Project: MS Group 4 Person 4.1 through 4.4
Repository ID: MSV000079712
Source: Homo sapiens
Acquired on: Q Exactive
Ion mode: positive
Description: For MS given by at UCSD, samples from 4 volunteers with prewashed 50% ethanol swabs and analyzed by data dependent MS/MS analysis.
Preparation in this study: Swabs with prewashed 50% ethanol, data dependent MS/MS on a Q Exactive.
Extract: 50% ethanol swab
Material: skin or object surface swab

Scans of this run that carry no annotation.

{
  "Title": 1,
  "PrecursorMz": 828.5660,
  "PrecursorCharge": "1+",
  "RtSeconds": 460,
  "peakList": [[91.0586,17],[147.1201,43],[209.0508,22],[213.0094,22],[214.9858,25],[229.0009,58],[240.9866,17],[254.9664,19],[267.0899,23],[281.1100,17],[293.1461,21],[325.0774,23],[379.2578,21],[409.1791,17],[433.2982,100],[434.3007,39],[509.2958,23],[579.3730,23]]
}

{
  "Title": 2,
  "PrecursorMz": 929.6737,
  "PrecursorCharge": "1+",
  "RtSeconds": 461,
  "peakList": [[227.7504,2],[271.8642,2],[729.8020,3],[793.0726,2],[929.6721,100]]
}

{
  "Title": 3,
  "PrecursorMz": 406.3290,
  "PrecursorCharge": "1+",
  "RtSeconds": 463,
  "peakList": [[80.9490,4],[135.0042,8],[142.0898,4],[203.0676,6],[254.9107,4],[265.7299,4],[360.3228,72],[361.3327,24],[406.3286,100]]
}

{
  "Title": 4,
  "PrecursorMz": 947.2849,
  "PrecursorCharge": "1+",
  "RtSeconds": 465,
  "peakList": [[80.9489,8],[90.9771,58],[158.9640,64],[216.9222,32],[218.9233,11],[226.9310,7],[226.9512,100],[317.9078,9],[352.8994,7],[362.9322,11],[420.8892,8],[505.3986,22],[506.4077,5]]
}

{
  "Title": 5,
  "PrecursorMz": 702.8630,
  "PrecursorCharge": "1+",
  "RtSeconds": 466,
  "peakList": [[80.9484,9],[90.9771,47],[158.9640,50],[216.9229,10],[226.9513,100],[294.9381,7],[362.9261,17],[430.9130,6],[563.5035,10]]
}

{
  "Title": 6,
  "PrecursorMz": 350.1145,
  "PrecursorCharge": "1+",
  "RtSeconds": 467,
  "peakList": [[227.0350,7],[228.0188,4],[229.0143,5],[268.0616,100],[269.0654,13],[270.0597,37],[309.0880,41],[310.0957,5],[311.0862,16]]
}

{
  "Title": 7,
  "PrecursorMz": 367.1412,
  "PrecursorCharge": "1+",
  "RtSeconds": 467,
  "peakList": [[80.9486,4],[90.9772,10],[138.9927,8],[227.0351,10],[229.0172,4],[244.0617,8],[268.0616,100],[269.0651,16],[270.0597,37],[309.0880,75],[310.0910,12],[311.0861,30],[338.8037,5],[340.8013,6]]
}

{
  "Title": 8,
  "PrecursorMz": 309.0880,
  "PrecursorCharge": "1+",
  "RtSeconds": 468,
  "peakList": [[90.9772,18],[113.9639,51],[116.9735,6],[117.9800,7],[124.0884,6],[131.9743,19],[141.9586,77],[149.9407,9],[159.9691,100],[161.9696,15],[220.8842,6],[257.8766,9],[262.8804,9],[268.0616,28],[268.8697,6],[270.0602,10],[287.8412,14],[309.0900,6]]
}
